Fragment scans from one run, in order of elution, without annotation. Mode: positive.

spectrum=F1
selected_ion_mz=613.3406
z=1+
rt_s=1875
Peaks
'377.2256','250'
'529.1954','253'
'541.2178','359'
'568.2299','302'
'569.1796','751'
'570.6193','280'
'577.4040','257'
'594.1520','317'
'595.0552','999'
'595.8858','282'

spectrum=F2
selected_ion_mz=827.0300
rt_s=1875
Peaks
'408.2301','279'
'506.9670','548'
'652.8416','281'
'740.2949','390'
'758.5992','893'
'767.5598','393'
'783.4811','299'
'798.3643','498'
'808.3129','999'
'809.2806','800'

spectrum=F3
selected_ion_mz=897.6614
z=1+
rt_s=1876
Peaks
'376.1551','11'
'433.1973','11'
'439.2462','12'
'442.0071','12'
'464.3730','8'
'489.0934','10'
'490.9806','16'
'760.7505','10'
'853.6261','25'
'897.6496','999'

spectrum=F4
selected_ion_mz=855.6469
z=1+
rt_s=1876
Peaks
'369.0713','803'
'372.0333','649'
'459.5328','595'
'595.4124','999'
'637.3384','630'
'767.2639','584'
'770.2516','932'
'809.0563','734'
'817.3641','664'
'819.1989','649'

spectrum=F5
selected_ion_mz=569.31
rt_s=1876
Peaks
'263.9937','326'
'438.4601','312'
'479.4535','258'
'495.1423','331'
'501.1651','309'
'510.5158','403'
'523.2574','277'
'525.2433','999'
'550.4516','327'
'551.3133','796'

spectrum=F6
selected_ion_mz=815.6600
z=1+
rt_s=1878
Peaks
'639.1443','203'
'641.2499','241'
'697.4885','226'
'718.4155','295'
'755.4255','321'
'757.4655','999'
'768.7621','209'
'771.2057','253'
'773.3672','340'
'787.2650','228'

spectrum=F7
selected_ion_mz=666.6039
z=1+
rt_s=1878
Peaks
'318.0005','318'
'441.3822','349'
'490.9069','532'
'500.5819','268'
'506.4944','281'
'610.7283','285'
'620.0604','281'
'621.1625','462'
'648.5052','999'
'649.2775','368'

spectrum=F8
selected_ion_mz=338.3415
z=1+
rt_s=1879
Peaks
'241.1362','116'
'280.1719','106'
'281.0511','105'
'294.2154','103'
'295.1205','111'
'304.2450','376'
'312.0416','122'
'321.1700','581'
'322.2055','999'
'324.2654','128'

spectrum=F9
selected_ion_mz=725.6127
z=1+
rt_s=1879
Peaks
'299.2122','108'
'431.0372','999'
'446.7211','152'
'449.1757','138'
'589.0096','120'
'597.4370','129'
'642.3668','93'
'644.7025','112'
'657.3864','102'
'681.3729','88'

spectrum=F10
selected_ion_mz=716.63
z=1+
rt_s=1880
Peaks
'323.0819','267'
'438.1400','203'
'457.1703','255'
'468.2932','243'
'615.5103','328'
'667.5206','244'
'673.4247','291'
'688.3078','533'
'698.4178','999'
'699.2168','230'

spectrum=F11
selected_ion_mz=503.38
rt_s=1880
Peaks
'192.8938','164'
'421.4997','99'
'431.2482','119'
'440.9099','96'
'458.4160','128'
'459.1370','192'
'475.1693','118'
'485.2261','517'
'486.2052','458'
'487.1993','999'

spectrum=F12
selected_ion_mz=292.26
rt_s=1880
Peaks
'219.1274','999'
'246.2053','96'
'247.1079','49'
'248.2348','66'
'250.1672','57'
'251.2293','49'
'264.1690','45'
'265.2244','55'
'274.0993','255'
'275.1676','131'

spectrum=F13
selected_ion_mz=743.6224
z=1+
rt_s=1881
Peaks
'323.2519','397'
'365.3154','446'
'375.1496','419'
'511.8440','426'
'529.3182','574'
'716.6865','558'
'725.1718','999'
'725.8679','980'
'726.5337','506'
'727.7067','348'

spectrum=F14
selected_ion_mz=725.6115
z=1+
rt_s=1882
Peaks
'430.7267','352'
'432.2115','999'
'446.1230','429'
'450.2612','349'
'509.1309','427'
'564.2146','402'
'595.1627','321'
'598.1687','711'
'667.3083','579'
'708.5006','759'

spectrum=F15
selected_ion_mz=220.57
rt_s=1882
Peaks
'162.0993','195'
'176.0863','209'
'176.9654','168'
'178.1638','162'
'179.0596','312'
'192.1918','229'
'193.1711','206'
'202.1840','476'
'203.1179','999'
'204.0865','518'

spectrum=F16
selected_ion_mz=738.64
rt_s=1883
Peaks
'272.0106','543'
'381.2440','569'
'453.5517','524'
'460.2112','586'
'586.0392','576'
'611.3968','658'
'692.2065','714'
'695.4358','598'
'720.0684','745'
'721.0040','999'

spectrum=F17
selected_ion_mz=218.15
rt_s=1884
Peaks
'134.0588','174'
'172.0388','241'
'173.2261','207'
'173.9364','254'
'176.1425','420'
'177.1699','365'
'190.0942','430'
'200.0770','999'
'201.0176','353'
'203.0469','535'

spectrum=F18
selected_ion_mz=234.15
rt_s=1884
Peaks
'173.9302','216'
'175.0766','317'
'178.1353','285'
'189.8428','238'
'191.2244','183'
'192.0805','353'
'205.0759','191'
'206.0672','403'
'216.0078','999'
'219.1548','322'

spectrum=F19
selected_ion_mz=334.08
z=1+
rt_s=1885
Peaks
'260.0072','128'
'274.1260','237'
'288.1142','149'
'289.1097','172'
'290.1340','235'
'291.3001','128'
'306.2184','267'
'315.2124','383'
'316.1048','999'
'317.2868','154'

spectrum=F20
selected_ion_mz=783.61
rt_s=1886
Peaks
'329.1287','535'
'459.0695','551'
'482.3429','565'
'637.1695','887'
'698.4114','494'
'709.2280','576'
'710.5635','467'
'724.4005','999'
'725.5161','589'
'765.5083','968'

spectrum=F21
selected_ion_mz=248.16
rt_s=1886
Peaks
'163.1550','225'
'190.1989','212'
'203.1588','202'
'204.1337','298'
'205.1339','265'
'206.2287','328'
'207.0724','225'
'220.1235','246'
'230.1558','999'
'231.0423','326'

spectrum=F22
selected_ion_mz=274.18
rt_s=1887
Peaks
'214.0533','335'
'215.0458','400'
'228.2001','231'
'229.1209','244'
'230.1535','293'
'231.1807','149'
'232.1031','243'
'246.0302','489'
'256.0707','999'
'257.0241','530'

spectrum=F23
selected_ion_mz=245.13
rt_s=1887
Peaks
'187.1537','290'
'202.0932','369'
'203.2579','245'
'214.0405','218'
'214.9512','175'
'217.1630','975'
'227.1065','999'
'227.9037','340'
'230.0069','334'
'231.2818','217'

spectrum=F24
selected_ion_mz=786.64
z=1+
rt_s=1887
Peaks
'438.2654','283'
'650.6442','177'
'663.2780','999'
'668.4119','181'
'683.2332','221'
'683.8950','511'
'727.1790','201'
'728.8682','300'
'743.9836','315'
'769.7375','168'

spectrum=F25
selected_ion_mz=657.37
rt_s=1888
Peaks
'416.1202','459'
'443.0139','571'
'507.2698','447'
'597.3646','697'
'610.5553','480'
'613.1517','999'
'634.4060','624'
'638.5978','362'
'639.3300','489'
'640.1559','484'

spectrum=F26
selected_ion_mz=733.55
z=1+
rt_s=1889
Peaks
'344.0639','825'
'410.0226','656'
'435.3345','491'
'437.1580','453'
'448.0197','747'
'565.1447','697'
'689.5676','633'
'696.8106','597'
'702.2335','663'
'715.3910','999'

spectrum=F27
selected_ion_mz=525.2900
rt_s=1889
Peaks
'428.1536','131'
'442.8365','132'
'457.1767','234'
'479.2045','193'
'481.1844','480'
'483.2887','131'
'497.0207','214'
'506.4655','347'
'507.2649','999'
'507.9993','461'

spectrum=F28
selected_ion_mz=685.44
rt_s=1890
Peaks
'509.1870','286'
'518.4352','340'
'539.3332','283'
'559.0607','250'
'605.0508','482'
'617.0891','475'
'639.0381','307'
'641.4184','999'
'666.6080','259'
'667.5258','328'

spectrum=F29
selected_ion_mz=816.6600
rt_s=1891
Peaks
'335.9314','611'
'458.3850','632'
'521.5555','478'
'552.3128','410'
'595.3446','405'
'682.3814','421'
'748.4213','648'
'758.2916','927'
'774.2288','999'
'780.7404','372'

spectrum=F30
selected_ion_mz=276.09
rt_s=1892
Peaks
'216.2305','417'
'217.2658','347'
'230.0356','301'
'232.1380','283'
'244.1485','285'
'248.0712','415'
'257.1158','359'
'258.0951','999'
'258.9558','264'
'261.2129','359'

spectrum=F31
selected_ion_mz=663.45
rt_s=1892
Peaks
'303.1275','43'
'372.4200','39'
'409.2985','62'
'482.5302','80'
'542.9211','42'
'551.3906','645'
'607.1923','999'
'644.3038','40'
'645.1292','49'
'646.5977','92'

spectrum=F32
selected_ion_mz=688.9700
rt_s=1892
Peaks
'348.3932','447'
'431.4940','422'
'456.4527','462'
'621.2184','508'
'630.2457','500'
'644.3701','623'
'652.1947','446'
'661.5519','476'
'670.3839','999'
'671.1675','777'

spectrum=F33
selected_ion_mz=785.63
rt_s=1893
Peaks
'301.1813','705'
'380.3553','560'
'382.1862','518'
'442.3671','662'
'640.6414','481'
'682.8718','833'
'743.1270','999'
'743.6400','789'
'766.7990','886'
'767.5067','514'

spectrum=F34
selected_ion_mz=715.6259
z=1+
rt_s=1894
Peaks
'316.2556','374'
'361.1271','364'
'415.2924','258'
'480.3630','269'
'539.1808','263'
'556.3879','370'
'669.2709','999'
'687.2894','263'
'697.2726','304'
'698.2223','710'

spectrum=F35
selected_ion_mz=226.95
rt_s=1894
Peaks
'90.9086','100'
'158.8893','999'
'166.1349','102'
'167.0151','59'
'169.1768','65'
'183.8930','76'
'199.1316','147'
'208.0774','137'
'209.1161','177'
'211.1416','112'

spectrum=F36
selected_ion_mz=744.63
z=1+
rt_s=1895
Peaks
'398.9672','291'
'436.1646','343'
'573.3736','376'
'665.4112','496'
'671.3002','519'
'701.5140','494'
'717.1196','361'
'726.2322','999'
'726.9298','848'
'727.6618','420'

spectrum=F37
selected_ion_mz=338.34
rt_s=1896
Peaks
'254.0245','83'
'279.1152','198'
'292.1451','69'
'294.3445','123'
'295.3046','92'
'296.1540','98'
'303.2830','471'
'310.1408','77'
'320.1554','382'
'321.1682','999'

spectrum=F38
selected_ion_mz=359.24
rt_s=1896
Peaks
'298.1076','170'
'299.1382','157'
'300.2928','326'
'303.2356','250'
'313.3300','171'
'316.2349','236'
'331.2245','284'
'332.1766','191'
'341.0901','999'
'342.1398','607'

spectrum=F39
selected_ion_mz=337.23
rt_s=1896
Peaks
'265.3272','173'
'277.1376','125'
'278.1190','183'
'293.1903','263'
'294.1967','209'
'295.1574','140'
'309.1401','465'
'310.2085','186'
'319.0100','999'
'320.0844','549'

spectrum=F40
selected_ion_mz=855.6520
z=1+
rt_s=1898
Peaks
'425.0551','635'
'448.3056','999'
'476.3374','529'
'499.2638','458'
'561.4797','523'
'655.1423','486'
'719.2523','593'
'729.3073','478'
'769.4643','733'
'809.5164','603'

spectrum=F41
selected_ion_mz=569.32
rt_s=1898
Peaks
'416.5131','240'
'433.2138','385'
'466.4161','266'
'507.2711','288'
'509.3847','264'
'515.5068','276'
'523.1368','265'
'525.1995','958'
'551.0961','999'
'552.3782','755'

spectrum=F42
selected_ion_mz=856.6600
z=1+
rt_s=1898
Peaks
'415.2209','389'
'421.0273','774'
'579.1364','315'
'584.3354','308'
'754.4336','666'
'810.0157','617'
'812.1287','437'
'820.2952','440'
'838.1166','456'
'839.6107','999'

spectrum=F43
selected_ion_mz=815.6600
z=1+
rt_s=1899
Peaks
'466.8573','167'
'469.4340','124'
'521.0083','134'
'725.4923','304'
'746.8497','170'
'757.3442','999'
'771.4998','168'
'773.2885','525'
'774.7101','129'
'797.4338','203'

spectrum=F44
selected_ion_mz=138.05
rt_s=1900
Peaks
'55.9536','344'
'95.0026','171'
'96.8767','999'
'110.9635','288'
'121.0112','469'

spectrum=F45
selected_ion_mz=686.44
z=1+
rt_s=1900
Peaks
'377.3052','577'
'482.2240','517'
'494.4007','552'
'549.9661','579'
'599.3871','446'
'621.8220','373'
'639.8828','584'
'641.5244','663'
'668.3955','999'
'669.0374','723'

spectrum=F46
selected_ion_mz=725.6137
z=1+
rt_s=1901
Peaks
'367.6686','94'
'431.1247','999'
'434.3646','86'
'473.3462','105'
'497.4285','123'
'629.2347','134'
'657.1964','97'
'681.2733','100'
'683.0015','160'
'708.5612','92'

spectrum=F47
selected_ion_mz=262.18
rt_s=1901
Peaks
'189.1674','106'
'202.1983','195'
'203.0384','94'
'218.1509','135'
'219.1559','176'
'220.1855','179'
'234.1583','244'
'244.0813','999'
'245.0967','372'
'247.1257','119'

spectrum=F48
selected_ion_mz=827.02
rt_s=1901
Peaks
'385.3259','368'
'437.0812','482'
'438.9325','367'
'528.9892','390'
'543.4164','389'
'752.7788','804'
'763.0832','368'
'767.3799','999'
'808.7173','479'
'809.3605','620'

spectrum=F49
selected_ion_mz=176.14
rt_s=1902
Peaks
'107.9526','999'
'108.9439','165'
'120.1132','626'
'132.0968','302'
'134.0090','492'
'134.9796','898'
'147.8921','376'
'158.0480','607'
'159.0416','808'
'161.0544','711'

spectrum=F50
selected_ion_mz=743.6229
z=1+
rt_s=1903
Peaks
'456.3823','279'
'467.1900','262'
'471.7081','258'
'489.4091','381'
'655.3482','295'
'673.9500','171'
'699.3518','184'
'711.1442','315'
'725.4131','999'
'727.4539','266'

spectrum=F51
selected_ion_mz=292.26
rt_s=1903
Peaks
'219.1070','999'
'232.0950','60'
'246.1537','67'
'246.9570','66'
'250.0537','59'
'256.1595','51'
'264.1717','97'
'265.3340','58'
'274.0973','306'
'275.1925','143'

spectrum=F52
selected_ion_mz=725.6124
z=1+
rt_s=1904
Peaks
'372.3677','389'
'430.9228','562'
'432.3059','999'
'439.2641','420'
'682.5283','291'
'690.3555','367'
'694.8491','349'
'708.8985','331'
'710.0179','419'
'718.6892','748'

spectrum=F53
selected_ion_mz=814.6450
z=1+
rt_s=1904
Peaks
'309.2477','505'
'372.3533','441'
'407.3698','588'
'455.2940','568'
'460.4923','999'
'541.3007','539'
'553.0729','632'
'655.4618','646'
'697.3837','514'
'754.9169','683'

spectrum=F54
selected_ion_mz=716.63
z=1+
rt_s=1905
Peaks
'347.3172','325'
'407.0392','652'
'465.2249','251'
'470.9146','251'
'498.3394','265'
'628.2584','254'
'630.3986','403'
'657.2159','366'
'698.3623','383'
'699.2785','999'

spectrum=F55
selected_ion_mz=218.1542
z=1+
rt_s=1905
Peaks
'162.1515','309'
'174.0051','216'
'175.1452','381'
'176.1939','579'
'177.0684','525'
'188.1335','260'
'190.0981','237'
'200.0680','999'
'200.9963','338'
'203.1756','380'

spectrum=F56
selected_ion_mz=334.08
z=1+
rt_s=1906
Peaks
'260.9633','134'
'274.1571','258'
'288.1891','223'
'289.1913','183'
'290.1646','179'
'293.3582','134'
'302.1797','143'
'306.1702','328'
'315.1794','555'
'316.1654','999'

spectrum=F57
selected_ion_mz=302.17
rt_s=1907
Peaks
'173.9975','169'
'256.1444','244'
'257.3038','263'
'258.1620','302'
'267.0113','197'
'274.1133','326'
'275.2073','246'
'283.1596','205'
'284.0955','999'
'285.1610','820'

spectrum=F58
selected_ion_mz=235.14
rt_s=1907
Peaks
'162.9462','645'
'165.0735','126'
'176.0945','190'
'177.0852','453'
'191.1264','125'
'191.9964','117'
'193.1598','254'
'207.1933','396'
'217.1059','999'
'218.2657','218'

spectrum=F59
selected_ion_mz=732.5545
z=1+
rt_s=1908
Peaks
'224.1620','516'
'431.2427','514'
'436.1853','473'
'477.7470','470'
'542.3122','513'
'672.2933','904'
'686.6340','999'
'701.3824','464'
'704.1989','790'
'715.3757','527'

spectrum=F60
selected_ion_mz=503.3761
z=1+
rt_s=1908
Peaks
'192.8757','257'
'357.1608','243'
'406.2688','261'
'414.1990','195'
'458.9109','201'
'460.0638','141'
'484.7939','163'
'485.3894','304'
'486.0232','186'
'487.2435','999'

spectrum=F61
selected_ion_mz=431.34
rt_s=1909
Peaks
'362.7296','238'
'373.2645','103'
'387.1150','128'
'388.1316','88'
'389.0119','114'
'403.2981','169'
'404.0262','79'
'413.2297','999'
'414.1644','294'
'423.7177','80'

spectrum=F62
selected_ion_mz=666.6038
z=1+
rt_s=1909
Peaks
'458.1113','467'
'520.2084','536'
'537.5823','602'
'562.4401','676'
'609.2674','560'
'610.4303','572'
'622.1482','866'
'648.1974','521'
'648.9908','726'
'649.6400','999'

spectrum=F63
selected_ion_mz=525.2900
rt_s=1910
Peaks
'323.2359','263'
'457.1275','247'
'463.3831','286'
'465.0667','241'
'479.2557','400'
'481.3960','218'
'483.4348','239'
'498.0844','521'
'507.2107','999'
'508.2341','491'

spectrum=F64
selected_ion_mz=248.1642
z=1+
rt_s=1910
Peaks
'188.0813','144'
'189.1354','174'
'189.9605','145'
'202.0783','177'
'204.0936','211'
'205.0254','196'
'206.0818','286'
'220.0562','281'
'230.0482','999'
'231.0864','307'

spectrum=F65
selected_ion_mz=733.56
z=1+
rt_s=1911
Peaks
'374.2636','281'
'404.9265','296'
'424.3157','405'
'429.1018','323'
'436.1875','460'
'560.7826','407'
'664.9841','412'
'690.2471','389'
'695.5602','342'
'715.3181','999'

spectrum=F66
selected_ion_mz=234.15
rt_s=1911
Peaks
'107.9032','153'
'175.1101','126'
'176.1486','268'
'189.9380','135'
'192.0085','299'
'193.0109','198'
'206.0907','323'
'216.0506','999'
'217.0836','241'
'219.0766','172'

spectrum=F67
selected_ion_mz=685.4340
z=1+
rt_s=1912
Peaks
'275.0415','191'
'430.1263','447'
'495.2678','184'
'514.2561','211'
'610.0543','148'
'639.2166','398'
'649.7375','142'
'666.5630','348'
'667.4302','606'
'685.4355','999'

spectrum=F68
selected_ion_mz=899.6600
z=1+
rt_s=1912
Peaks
'516.2427','297'
'571.8135','336'
'695.0482','493'
'709.4376','999'
'712.3860','329'
'767.3791','296'
'771.7342','257'
'813.7219','336'
'852.1546','340'
'863.7391','338'

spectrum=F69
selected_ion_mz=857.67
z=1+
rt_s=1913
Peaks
'435.2978','639'
'473.3443','371'
'482.4109','761'
'720.9504','406'
'725.5438','949'
'784.8181','402'
'789.4991','432'
'814.9178','661'
'815.4894','611'
'839.7562','999'

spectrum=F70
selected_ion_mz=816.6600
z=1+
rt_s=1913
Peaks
'406.2833','267'
'458.2424','274'
'474.2086','263'
'515.0347','206'
'521.3351','376'
'688.3880','271'
'757.9254','999'
'758.6165','773'
'773.3021','452'
'774.6179','705'

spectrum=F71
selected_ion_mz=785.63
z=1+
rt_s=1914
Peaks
'294.1536','241'
'449.1380','254'
'489.1886','289'
'509.3742','293'
'599.9780','223'
'682.3358','248'
'683.2870','699'
'727.4362','421'
'730.3924','305'
'743.6016','999'

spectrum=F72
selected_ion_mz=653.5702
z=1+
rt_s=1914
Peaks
'233.0034','322'
'400.4382','380'
'485.3958','320'
'559.4205','349'
'565.3041','329'
'581.3063','307'
'585.6513','315'
'595.5270','402'
'617.4526','455'
'635.2250','999'

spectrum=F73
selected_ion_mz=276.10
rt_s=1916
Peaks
'206.0933','145'
'216.0278','141'
'231.0793','145'
'232.2646','131'
'234.2245','220'
'248.1668','222'
'257.0807','141'
'258.1573','999'
'259.0035','132'
'261.1345','154'

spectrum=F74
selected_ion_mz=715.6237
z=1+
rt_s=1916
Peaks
'280.9518','197'
'386.3426','211'
'497.5338','193'
'531.2830','195'
'595.4737','250'
'647.0665','387'
'655.2491','305'
'668.9078','218'
'679.3618','208'
'697.2608','999'

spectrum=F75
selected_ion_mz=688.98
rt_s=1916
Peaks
'340.2514','324'
'531.5394','358'
'543.4414','315'
'574.3520','315'
'586.5312','376'
'600.3815','554'
'643.2652','444'
'670.5237','999'
'671.4083','358'
'672.5298','457'

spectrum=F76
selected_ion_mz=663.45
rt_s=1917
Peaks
'413.8026','55'
'551.1973','403'
'573.3941','38'
'589.3289','58'
'607.3264','999'
'617.2285','60'
'618.3446','52'
'619.3172','55'
'636.8062','38'
'645.3164','202'

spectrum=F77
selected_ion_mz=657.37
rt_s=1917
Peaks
'342.3372','700'
'394.2425','394'
'451.1357','466'
'523.2716','409'
'536.1699','428'
'611.1760','385'
'613.9924','406'
'632.9164','639'
'639.1089','999'
'640.3175','486'

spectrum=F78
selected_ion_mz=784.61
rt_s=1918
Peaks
'321.0707','432'
'390.2451','564'
'495.8654','859'
'668.3379','522'
'680.6701','576'
'701.2408','669'
'716.2224','999'
'727.6712','562'
'737.8541','538'
'766.7867','754'

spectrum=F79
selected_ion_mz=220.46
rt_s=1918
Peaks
'162.1193','204'
'162.9399','211'
'174.1827','235'
'176.9859','290'
'177.9621','393'
'179.0543','339'
'202.0913','963'
'203.1613','999'
'204.1468','598'
'205.1098','263'

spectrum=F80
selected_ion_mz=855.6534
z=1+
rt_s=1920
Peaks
'369.2435','638'
'471.3185','363'
'475.1044','387'
'506.1744','542'
'536.9045','503'
'560.2697','771'
'562.2188','496'
'573.2029','999'
'694.5776','468'
'781.3952','388'

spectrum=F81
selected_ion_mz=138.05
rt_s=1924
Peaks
'82.9741','93'
'97.0032','999'
'108.9596','149'
'120.0832','102'
'121.0833','40'
'130.0881','190'

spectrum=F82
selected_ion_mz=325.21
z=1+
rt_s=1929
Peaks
'213.0481','36'
'268.1115','284'
'269.1570','999'
'279.2204','25'
'307.0258','28'

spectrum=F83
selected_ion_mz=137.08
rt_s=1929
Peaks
'67.9478','31'
'94.9608','999'
'108.9610','35'
'109.9459','167'
'119.9222','153'

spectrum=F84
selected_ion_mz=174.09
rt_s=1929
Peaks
'96.0939','21'
'122.0488','22'
'132.0384','89'
'132.9717','999'
'133.9252','50'
'146.1513','84'
'147.0374','64'
'149.1202','54'
'156.0592','25'
'159.0279','124'

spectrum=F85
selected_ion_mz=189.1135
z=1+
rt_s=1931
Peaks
'133.1357','156'
'143.0389','182'
'145.1303','180'
'147.0445','460'
'147.9830','999'
'149.0967','127'
'161.0383','635'
'171.0115','564'
'172.0185','260'
'174.1350','182'

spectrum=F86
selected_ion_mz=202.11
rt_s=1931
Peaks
'149.1012','21'
'160.9944','999'
'162.0895','47'
'174.0575','61'
'174.9903','154'
'183.9433','29'
'185.1375','41'

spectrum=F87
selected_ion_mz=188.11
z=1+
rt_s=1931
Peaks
'135.1035','52'
'146.0709','221'
'147.0553','999'
'148.0409','146'
'152.0606','58'
'158.8956','65'
'160.0919','125'
'160.8757','474'
'170.0460','265'
'173.0359','60'

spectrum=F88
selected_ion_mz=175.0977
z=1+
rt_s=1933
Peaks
'107.0566','128'
'118.8939','85'
'129.0139','79'
'133.1260','291'
'133.9931','999'
'135.0663','392'
'147.1122','824'
'148.0270','610'
'156.9707','150'
'157.8566','96'

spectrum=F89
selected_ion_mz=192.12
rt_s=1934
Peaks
'59.9980','70'
'109.9158','999'
'149.1003','98'
'149.9688','205'
'151.0978','425'
'152.0093','160'
'164.0749','174'
'165.0410','205'
'173.9352','91'
'175.0307','267'

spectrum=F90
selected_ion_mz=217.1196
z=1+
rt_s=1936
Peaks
'84.9729','55'
'133.1268','65'
'149.0564','51'
'158.0361','113'
'175.0391','999'
'176.0665','95'
'189.0685','227'
'190.0457','90'
'199.0344','109'
'200.0287','97'

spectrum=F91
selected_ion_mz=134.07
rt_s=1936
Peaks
'68.0316','40'
'92.0311','25'
'92.8894','999'
'93.9604','83'
'105.9700','252'
'106.9216','769'
'108.0320','31'
'118.9608','138'

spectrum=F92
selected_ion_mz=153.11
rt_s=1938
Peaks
'106.9714','102'
'109.1384','72'
'110.0593','372'
'110.9451','331'
'112.0083','999'
'123.9354','129'
'125.0010','386'
'126.0399','310'
'135.0024','205'
'136.0272','310'

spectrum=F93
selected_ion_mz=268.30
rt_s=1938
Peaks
'184.0529','40'
'186.1521','40'
'212.0117','999'
'213.1760','87'
'222.2804','49'
'226.2410','59'
'240.9930','161'
'250.1867','126'
'252.1022','71'
'253.1165','69'

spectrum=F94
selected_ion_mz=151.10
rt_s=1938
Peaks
'80.9486','30'
'82.0954','24'
'104.9581','23'
'106.9485','21'
'108.9440','325'
'109.9489','801'
'110.9983','999'
'124.0158','352'
'132.9715','72'
'134.0670','165'

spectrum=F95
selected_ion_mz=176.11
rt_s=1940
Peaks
'81.9801','945'
'107.1140','83'
'108.1114','90'
'134.0871','260'
'134.9562','999'
'135.9337','232'
'147.9793','262'
'149.0935','712'
'158.0974','107'
'160.9771','319'

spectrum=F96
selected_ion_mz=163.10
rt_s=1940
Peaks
'80.9884','197'
'95.0580','237'
'121.0041','720'
'121.9765','677'
'122.9203','258'
'132.9912','164'
'134.9989','999'
'135.9962','432'
'145.0596','566'
'145.9873','643'

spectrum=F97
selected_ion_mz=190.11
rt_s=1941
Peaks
'71.9986','107'
'146.9859','110'
'148.1127','175'
'149.0641','687'
'150.0603','251'
'162.0643','606'
'163.0415','999'
'172.1016','302'
'173.0973','792'
'175.2187','280'

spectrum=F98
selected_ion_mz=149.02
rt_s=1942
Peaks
'93.0690','252'
'102.8756','65'
'107.0783','406'
'107.9472','576'
'121.0449','999'
'121.9947','673'
'131.1609','219'
'131.9983','125'
'133.0233','149'
'134.0158','66'

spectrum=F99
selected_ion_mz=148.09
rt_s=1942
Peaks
'80.9073','43'
'82.0602','24'
'105.1162','88'
'106.0296','27'
'107.1347','540'
'119.9818','398'
'120.9436','999'
'130.0090','69'
'133.0172','172'

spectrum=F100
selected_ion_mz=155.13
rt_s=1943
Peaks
'72.0161','231'
'109.1316','287'
'110.1172','265'
'111.1004','187'
'111.9762','432'
'113.0684','930'
'114.1010','718'
'126.9837','745'
'136.9994','999'
'138.0434','627'

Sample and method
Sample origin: Ircinia campana
MS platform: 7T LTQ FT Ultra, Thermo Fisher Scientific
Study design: Dissolved organic matter in reef seawater was profiled to test how sponge metabolism changes its composition. Seawater entering (inhalant) and exiting (exhalent) two Caribbean sponge species was compared with off reef seawater.
Treatment: inhalant reef water
Material: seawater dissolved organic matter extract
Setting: near-shore hard bottom reef
Method: reverse phase LC, positive ESI, FT-ICR
Title: MetaboLights MTBLS281 - GNPS Sponge exhalent seawater contains a unique chemical profile of dissolved organic matter
Accession: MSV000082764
